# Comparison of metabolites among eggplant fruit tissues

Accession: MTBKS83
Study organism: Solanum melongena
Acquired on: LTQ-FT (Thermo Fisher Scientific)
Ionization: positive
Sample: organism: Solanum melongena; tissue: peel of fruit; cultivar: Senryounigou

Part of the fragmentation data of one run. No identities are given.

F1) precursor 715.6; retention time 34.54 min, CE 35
(696.4, 100); (697.4, 35); (534.4, 16); (552.0, 5); (535.4, 5); (573.5, 3)

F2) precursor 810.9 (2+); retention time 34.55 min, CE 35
(736.7, 100); (680.1, 61); (1164.6, 19); (722.7, 18); (737.7, 17); (681.2, 14); (1065.5, 12); (1165.6, 12); (788.6, 12); (666.6, 11); (665.9, 11); (787.9, 10); (1221.6, 10); (1222.6, 8); (793.4, 8); (727.7, 7); (994.5, 5); (1066.6, 5); (1223.6, 4); (995.5, 4); (1166.6, 4); (723.8, 3); (1358.6, 2); (794.2, 2); (682.4, 2); (728.6, 2); (308.2, 2)

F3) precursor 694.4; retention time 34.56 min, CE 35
(353.3, 100); (515.0, 29); (261.4, 24); (497.3, 18); (335.4, 18); (514.2, 16); (485.1, 9); (243.4, 8); (659.1, 7); (558.4, 5); (453.2, 5); (461.2, 4); (354.2, 4); (627.2, 4); (479.3, 3); (610.6, 3); (501.3, 3); (597.5, 3); (675.4, 2); (291.5, 2); (595.5, 2)

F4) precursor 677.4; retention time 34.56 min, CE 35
(467.2, 100); (485.4, 72); (484.6, 28); (641.3, 27); (453.4, 22); (435.4, 16); (353.3, 15); (273.2, 14); (631.4, 13); (437.4, 12); (261.3, 12); (417.3, 11); (658.5, 11); (281.2, 10); (423.2, 9); (447.0, 7); (419.2, 7); (659.8, 7); (315.1, 6); (243.1, 6); (323.5, 6); (497.6, 6); (609.4, 5); (515.2, 5); (337.2, 4); (529.1, 4); (549.6, 4); (334.0, 4); (303.4, 4); (233.3, 3); (378.0, 3); (245.1, 3); (627.4, 2); (439.4, 2)

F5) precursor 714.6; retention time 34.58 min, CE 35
(696.4, 100); (534.4, 17); (573.5, 4); (516.4, 3)

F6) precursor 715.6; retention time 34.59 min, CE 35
(696.4, 100); (697.4, 27); (534.4, 16); (535.5, 4); (552.1, 4); (573.5, 3)

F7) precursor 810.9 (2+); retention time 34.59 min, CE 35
(736.6, 100); (680.1, 59); (666.1, 22); (1164.5, 20); (788.2, 19); (722.6, 19); (737.6, 17); (681.1, 14); (1165.6, 12); (793.6, 11); (1221.6, 10); (1065.5, 9); (1066.5, 7); (1222.6, 6); (728.2, 6); (667.0, 6); (723.5, 5); (994.5, 5); (1166.6, 5); (727.5, 4); (789.1, 4); (308.3, 3); (995.5, 3); (1223.6, 2); (657.4, 2); (538.4, 2); (780.5, 2)

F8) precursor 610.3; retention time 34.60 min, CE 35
(448.3, 100); (397.3, 92); (449.3, 28); (398.4, 24); (577.3, 19); (365.3, 15); (195.1, 13); (236.3, 9); (436.4, 9); (578.3, 9); (368.2, 8); (592.2, 6); (396.5, 5); (395.4, 4); (434.3, 4); (450.3, 3); (435.6, 3); (366.3, 3); (579.3, 3); (348.3, 3); (336.2, 2); (437.4, 2); (369.4, 2); (196.2, 2); (192.2, 2)

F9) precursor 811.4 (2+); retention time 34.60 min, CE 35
(736.7, 100); (680.1, 59); (1164.6, 17); (788.2, 16); (737.7, 14); (722.8, 14); (666.0, 11); (793.1, 11); (681.0, 10); (1165.6, 9); (1065.5, 8); (1221.6, 8); (727.8, 6); (1066.6, 5); (1222.6, 4); (667.1, 4); (723.5, 4); (789.1, 3); (456.3, 3); (1166.6, 3); (794.0, 2); (421.2, 2); (308.3, 2); (994.4, 2); (439.2, 2); (1223.7, 2)

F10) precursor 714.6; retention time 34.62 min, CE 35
(696.4, 100); (534.4, 16); (573.5, 4); (516.6, 2); (552.1, 2)

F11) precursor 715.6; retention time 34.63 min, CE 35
(696.4, 100); (697.4, 38); (534.4, 18); (535.5, 6); (552.1, 5); (573.5, 5)

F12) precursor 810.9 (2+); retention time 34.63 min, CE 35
(736.6, 100); (680.1, 57); (737.6, 24); (1164.6, 17); (722.6, 15); (681.1, 15); (788.1, 15); (1165.6, 13); (665.8, 13); (1065.6, 11); (793.2, 10); (1221.6, 8); (1222.6, 8); (666.6, 7); (728.2, 5); (1166.7, 4); (723.5, 4); (789.3, 4); (1066.6, 4); (794.0, 4); (995.4, 4); (994.4, 3); (727.6, 3); (679.4, 3); (779.5, 3); (308.4, 3); (671.4, 3); (538.3, 3)

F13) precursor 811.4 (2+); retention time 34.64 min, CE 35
(737.1, 100); (736.4, 96); (680.1, 92); (788.1, 32); (1164.5, 28); (681.0, 26); (1221.7, 18); (1165.6, 18); (665.9, 17); (666.6, 17); (738.0, 14); (1065.6, 14); (723.2, 12); (1222.6, 12); (722.4, 12); (793.6, 12); (994.4, 10); (727.7, 9); (1066.5, 9); (1166.7, 8); (792.9, 8); (538.4, 6); (788.9, 5); (308.3, 5); (667.6, 5); (728.8, 5); (995.4, 4); (439.2, 4); (794.8, 4); (1223.7, 3); (609.3, 3); (672.3, 3); (671.1, 3); (626.4, 3); (789.7, 3); (456.3, 3)

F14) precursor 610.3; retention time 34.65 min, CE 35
(397.3, 100); (448.3, 93); (577.3, 26); (449.3, 26); (398.3, 24); (436.2, 16); (195.1, 14); (365.3, 13); (368.2, 11); (578.3, 8); (236.3, 7); (396.4, 7); (366.3, 5); (224.1, 3); (174.3, 3); (192.2, 3); (404.3, 3); (437.3, 3); (399.3, 3); (348.2, 3); (591.3, 3); (380.2, 3); (592.2, 3); (450.3, 3); (434.3, 2); (395.2, 2); (593.2, 2); (333.2, 2); (336.3, 2)

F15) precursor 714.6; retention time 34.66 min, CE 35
(696.4, 100); (534.5, 16); (573.5, 3); (516.6, 3); (551.9, 2); (697.4, 2)

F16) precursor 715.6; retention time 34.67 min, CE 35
(696.4, 100); (697.4, 30); (534.4, 16); (535.5, 5); (552.1, 4); (573.5, 4)

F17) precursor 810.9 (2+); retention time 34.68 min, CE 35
(736.6, 100); (680.1, 52); (737.6, 22); (1164.6, 21); (788.2, 18); (1165.6, 13); (666.6, 13); (665.8, 12); (681.1, 11); (1065.6, 10); (723.1, 10); (722.4, 9); (1221.6, 9); (793.3, 7); (1222.6, 6); (994.6, 5); (1166.6, 5); (727.8, 4); (1066.6, 4); (789.3, 4); (308.3, 3); (794.0, 3); (995.6, 2); (456.3, 2); (1067.6, 2); (728.6, 2); (1223.6, 2)

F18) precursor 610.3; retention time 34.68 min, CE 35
(397.2, 100); (448.2, 92); (449.3, 28); (398.2, 27); (577.3, 23); (436.1, 16); (195.1, 14); (368.2, 13); (236.2, 10); (365.3, 9); (578.3, 7); (366.4, 6); (395.4, 4); (348.3, 4); (592.3, 4); (450.4, 4); (224.1, 4); (399.1, 3); (437.3, 3); (591.3, 3); (404.3, 3); (336.2, 3); (174.1, 3); (369.3, 2); (434.3, 2)

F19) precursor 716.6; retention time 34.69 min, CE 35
(697.5, 100); (696.6, 45); (698.6, 18); (535.4, 17); (534.4, 10); (573.5, 9); (574.6, 3); (553.2, 3); (536.4, 3); (552.2, 3); (575.6, 2); (517.6, 2)

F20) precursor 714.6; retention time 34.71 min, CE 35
(696.4, 100); (534.5, 17); (573.5, 4); (516.6, 2); (552.2, 2)

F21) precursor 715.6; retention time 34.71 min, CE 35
(696.4, 100); (697.4, 37); (534.4, 16); (552.0, 4); (535.4, 4); (573.4, 4)

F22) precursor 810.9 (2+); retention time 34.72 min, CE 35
(736.5, 100); (680.1, 95); (737.1, 87); (788.2, 32); (1164.6, 31); (1165.6, 20); (665.9, 19); (722.5, 18); (681.2, 17); (793.7, 16); (727.6, 15); (666.7, 14); (1065.5, 14); (723.1, 13); (1222.5, 12); (1221.6, 11); (792.9, 10); (738.0, 9); (1166.7, 7); (1066.6, 6); (994.5, 6); (308.4, 6); (789.0, 5); (995.7, 4); (421.4, 4); (780.3, 4); (456.3, 3); (789.6, 3); (1136.6, 3); (1067.5, 3); (671.2, 3); (510.4, 3); (657.5, 3); (728.6, 3); (555.4, 3); (1223.4, 2)

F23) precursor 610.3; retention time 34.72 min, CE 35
(397.3, 100); (448.3, 98); (398.3, 26); (577.4, 25); (449.3, 25); (195.2, 18); (365.3, 12); (368.2, 12); (578.4, 11); (436.2, 11); (236.2, 9); (396.3, 4); (450.3, 4); (366.3, 4); (224.2, 4); (592.3, 3); (395.3, 3); (437.2, 3); (434.3, 3); (591.2, 3); (174.1, 3); (336.2, 3); (399.3, 3); (192.2, 2); (593.2, 2); (369.3, 2); (348.2, 2)

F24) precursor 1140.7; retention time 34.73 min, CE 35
(1081.6, 100); (1082.6, 47); (1121.7, 36); (1122.7, 21); (1083.7, 21); (1123.7, 6); (1084.7, 6); (1010.6, 4); (914.5, 3); (1011.7, 3); (1114.0, 3); (1112.9, 2); (1111.9, 2); (1053.7, 2); (1124.7, 2)

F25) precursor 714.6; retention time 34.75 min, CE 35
(696.4, 100); (534.5, 17); (552.1, 3); (573.5, 3); (516.5, 2)

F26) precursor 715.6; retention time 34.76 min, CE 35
(696.4, 100); (697.4, 34); (534.4, 12); (552.1, 6); (535.4, 4); (573.5, 4)

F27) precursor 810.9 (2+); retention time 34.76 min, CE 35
(736.6, 100); (679.8, 40); (680.6, 35); (1164.7, 21); (788.1, 18); (666.1, 18); (722.6, 18); (737.6, 16); (793.7, 12); (1165.7, 11); (1065.6, 10); (1221.7, 9); (793.0, 6); (1222.7, 6); (789.1, 5); (1066.6, 5); (994.4, 4); (681.7, 4); (727.5, 4); (667.0, 4); (728.6, 3); (780.5, 3); (1166.6, 3); (439.4, 2); (714.1, 2); (670.9, 2); (456.2, 2); (671.8, 2); (538.4, 2)

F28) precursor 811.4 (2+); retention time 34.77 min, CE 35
(736.7, 100); (680.1, 65); (737.6, 28); (722.8, 23); (666.1, 21); (788.2, 19); (1164.6, 16); (681.1, 16); (1165.6, 12); (1065.5, 10); (1221.6, 8); (1166.7, 7); (789.2, 6); (793.6, 6); (1222.6, 6); (994.6, 6); (667.0, 5); (1066.5, 5); (1223.7, 4); (794.7, 4); (727.8, 3); (308.3, 3); (723.5, 3); (728.7, 3); (657.5, 2); (995.5, 2); (1182.8, 2)

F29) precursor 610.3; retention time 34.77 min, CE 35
(397.2, 100); (448.2, 92); (398.2, 25); (449.2, 23); (577.3, 19); (195.1, 15); (436.1, 13); (365.3, 10); (368.2, 10); (236.2, 7); (578.3, 7); (366.3, 5); (395.6, 5); (450.4, 4); (224.2, 4); (367.5, 3); (369.3, 3); (592.5, 3); (579.4, 2); (404.1, 2); (591.4, 2); (174.1, 2); (413.4, 2); (336.3, 2)

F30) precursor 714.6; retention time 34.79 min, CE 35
(696.4, 100); (534.4, 16); (573.5, 5); (516.5, 2); (552.4, 2)

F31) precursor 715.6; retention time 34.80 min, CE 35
(696.4, 100); (697.4, 32); (534.4, 17); (552.1, 4); (573.5, 4); (535.5, 4)

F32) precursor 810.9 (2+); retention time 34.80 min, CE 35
(736.4, 100); (737.2, 82); (679.8, 51); (680.6, 50); (1164.6, 35); (788.2, 30); (722.7, 25); (1165.6, 19); (665.9, 14); (666.5, 14); (1065.5, 13); (793.5, 13); (1221.6, 10); (1222.7, 9); (738.0, 9); (994.5, 8); (1166.6, 8); (727.7, 7); (789.0, 7); (1066.6, 7); (723.6, 6); (1223.7, 5); (995.5, 5); (308.3, 5); (681.4, 4); (728.4, 4); (439.3, 3); (794.5, 3); (626.3, 3); (667.2, 3); (1359.6, 3); (456.3, 3); (1136.6, 3); (421.4, 2); (538.5, 2); (764.0, 2)

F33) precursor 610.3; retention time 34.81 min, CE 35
(397.3, 100); (448.3, 98); (577.4, 27); (398.3, 25); (449.3, 24); (436.2, 17); (195.1, 16); (365.2, 14); (368.3, 11); (236.3, 7); (578.4, 7); (366.3, 4); (592.3, 4); (336.4, 3); (399.4, 3); (450.3, 3); (437.3, 3); (396.3, 3); (395.3, 3); (591.4, 3); (224.2, 3); (593.5, 3); (174.3, 3); (348.3, 3); (369.3, 2); (192.1, 2); (434.3, 2); (380.2, 2); (579.4, 2)

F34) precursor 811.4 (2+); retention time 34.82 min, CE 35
(736.7, 100); (680.1, 64); (788.2, 19); (737.6, 17); (1164.6, 17); (666.1, 16); (680.9, 12); (722.6, 11); (1165.6, 11); (1221.6, 9); (793.1, 9); (1065.5, 8); (727.8, 7); (789.2, 6); (794.2, 6); (1222.6, 5); (308.3, 5); (1066.6, 4); (1166.6, 4); (994.5, 4); (995.5, 4); (728.6, 3); (723.7, 3); (667.1, 3); (538.4, 3); (1067.6, 2); (456.3, 2); (670.9, 2); (738.4, 2)

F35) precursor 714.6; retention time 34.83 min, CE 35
(696.4, 100); (534.4, 16); (516.6, 3); (573.4, 3); (697.3, 2); (552.2, 2)

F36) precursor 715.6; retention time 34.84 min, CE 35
(696.4, 100); (697.4, 36); (534.4, 16); (535.5, 5); (552.1, 4); (573.5, 3)

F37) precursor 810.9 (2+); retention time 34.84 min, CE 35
(736.6, 100); (680.1, 62); (737.6, 21); (1164.6, 20); (788.1, 13); (1165.6, 12); (723.0, 12); (666.7, 11); (681.0, 10); (1221.6, 9); (1065.6, 9); (727.9, 8); (793.3, 8); (665.8, 8); (722.3, 5); (1066.7, 5); (1222.6, 4); (995.4, 4); (789.0, 4); (1166.7, 3); (308.2, 3); (1223.7, 3); (994.6, 3); (794.3, 2)

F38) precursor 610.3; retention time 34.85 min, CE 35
(397.3, 100); (448.2, 95); (449.3, 27); (577.3, 26); (398.3, 24); (436.2, 19); (195.1, 17); (365.3, 13); (578.3, 9); (368.2, 9); (236.3, 8); (396.4, 7); (366.3, 6); (395.4, 5); (450.3, 4); (592.4, 4); (399.3, 4); (434.2, 4); (591.3, 3); (437.4, 3); (348.4, 3); (369.2, 3); (224.1, 3); (413.4, 2); (174.2, 2); (336.3, 2); (242.2, 2); (192.2, 2); (579.4, 2); (593.4, 2)

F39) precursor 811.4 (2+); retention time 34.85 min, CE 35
(736.7, 100); (679.9, 39); (680.6, 31); (737.6, 21); (1164.6, 20); (666.1, 18); (722.7, 17); (788.1, 17); (793.5, 12); (1165.6, 10); (1221.7, 9); (1065.5, 8); (1222.7, 7); (1066.5, 6); (994.5, 5); (681.5, 4); (723.7, 3); (657.2, 3); (728.3, 3); (727.4, 3); (1166.6, 3); (780.6, 3); (456.2, 2); (667.0, 2); (789.2, 2); (308.3, 2); (738.7, 2)

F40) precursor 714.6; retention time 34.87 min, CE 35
(696.3, 100); (534.4, 16); (573.5, 5); (516.5, 3); (552.2, 2)
